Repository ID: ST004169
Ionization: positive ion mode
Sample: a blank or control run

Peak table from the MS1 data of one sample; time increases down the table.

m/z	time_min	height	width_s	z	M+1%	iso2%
173.100	1.38	1.0e4	18	-	-	-
131.056	1.38	9.0e3	35	-	-	-
231.124	1.41	1.7e4	90	-	-	-
129.139	1.41	1.4e4	20	-	-	-
166.117	1.41	1.3e4	92	-	-	-
171.076	1.41	9.1e3	15	-	-	-
95.086	1.45	1.1e4	18	-	-	-
99.092	1.48	1.9e4	30	-	-	-
225.087	1.48	1.6e4	63	-	-	-
279.073	1.48	1.5e4	26	-	-	-
142.097	1.48	1.4e4	12	-	-	-
183.194	1.51	2.1e4	97	-	-	-
196.108	1.51	1.6e4	95	-	-	-
215.094	1.51	1.4e4	10	-	-	-
205.017	1.51	1.3e4	26	-	-	-
107.061	1.51	1.2e4	8	-	-	-
250.051	1.55	2.6e4	71	-	-	-
156.041	1.55	1.6e4	79	-	-	-
261.131	1.55	1.5e4	14	-	-	-
256.202	1.55	1.2e4	26	-	-	-
120.056	1.58	5.4e4	173	-	-	-
152.082	1.58	4.0e4	279	-	-	-
781.190	1.58	3.8e4	8	1	70	-
162.112	1.58	1.9e4	19	-	-	-
225.060	1.62	7.0e4	10	-	-	-
654.331	1.62	6.9e4	8	-	-	-
706.171	1.62	6.7e4	10	1	69	-
194.154	1.62	3.7e4	301	-	-	-
537.148	1.62	2.9e4	8	-	-	-
519.138	1.62	2.6e4	10	-	-	-
181.097	1.62	2.0e4	12	-	-	-
281.048	1.65	8.6e4	10	-	-	-
322.077	1.65	8.5e4	10	-	-	-
537.165	1.65	7.9e4	22	-	-	-
632.151	1.65	7.7e4	12	-	-	-
264.090	1.65	6.6e4	8	-	-	-
484.115	1.65	6.2e4	10	-	-	-
224.062	1.65	6.0e4	10	-	-	-
399.250	1.65	5.9e4	8	-	-	-
299.062	1.65	5.7e4	8	-	-	-
446.120	1.65	5.7e4	8	-	-	-
840.567	1.65	5.0e4	10	-	-	-
626.215	1.65	4.4e4	14	-	-	-
225.043	1.65	3.8e4	12	-	-	-
279.159	1.65	3.4e4	26	-	-	-
373.080	1.65	3.3e4	8	-	-	-
207.030	1.65	3.0e4	8	-	-	-
634.152	1.65	2.5e4	8	-	-	-
140.071	1.65	2.0e4	35	-	-	-
203.183	1.65	1.9e4	71	-	-	-
290.269	1.65	1.5e4	116	-	-	-
338.217	1.68	9.0e4	9	-	-	-
362.217	1.68	7.9e4	12	-	-	-
796.541	1.68	7.7e4	11	1	41	-
378.212	1.68	7.2e4	12	-	-	-
356.279	1.68	6.4e4	9	-	-	-
324.201	1.68	6.4e4	9	-	-	-
538.163	1.68	5.8e4	20	-	-	-
91.052	1.68	4.7e4	385	-	-	-
286.164	1.68	2.0e4	40	-	-	-
199.169	1.68	1.9e4	14	-	-	-
310.222	1.71	7.6e4	10	-	-	-
354.248	1.71	7.5e4	8	-	-	-
280.175	1.71	7.3e4	12	-	-	-
293.195	1.71	7.2e4	8	-	-	-
288.180	1.71	6.2e4	13	-	-	-
294.191	1.71	5.5e4	10	-	-	-
302.196	1.71	4.4e4	18	-	-	-
346.222	1.71	3.8e4	16	-	-	-
445.246	1.71	3.5e4	8	-	-	-
282.191	1.71	3.0e4	8	-	-	-
101.060	1.74	9.3e4	11	-	-	-
326.253	1.74	7.3e4	8	-	-	-
195.138	1.74	6.9e4	11	-	-	-
318.191	1.74	6.8e4	14	-	-	-
235.154	1.74	5.9e4	8	-	-	-
211.133	1.74	5.3e4	14	-	-	-
230.175	1.74	5.3e4	12	-	-	-
306.191	1.74	5.2e4	10	-	-	-
322.186	1.74	4.7e4	11	-	-	-
324.238	1.74	4.7e4	10	-	-	-
252.180	1.74	4.4e4	8	-	-	-
255.159	1.74	4.2e4	10	-	-	-
244.154	1.74	4.2e4	16	-	-	-
209.153	1.74	3.9e4	14	-	-	-
246.133	1.74	3.6e4	26	-	-	-
213.148	1.74	3.5e4	10	-	-	-
127.075	1.74	3.3e4	20	-	-	-
320.206	1.74	3.2e4	12	-	-	-
239.164	1.74	2.9e4	10	-	-	-
193.122	1.74	2.9e4	12	-	-	-
332.206	1.74	2.8e4	22	-	-	-
271.154	1.74	2.8e4	13	-	-	-
99.081	1.74	2.4e4	20	-	-	-
316.175	1.74	2.2e4	20	-	-	-
256.154	1.74	2.1e4	14	-	-	-
269.138	1.74	2.1e4	12	-	-	-
272.185	1.74	2.1e4	8	-	-	-
135.117	1.74	1.9e4	29	-	-	-
264.180	1.74	1.7e4	12	-	-	-
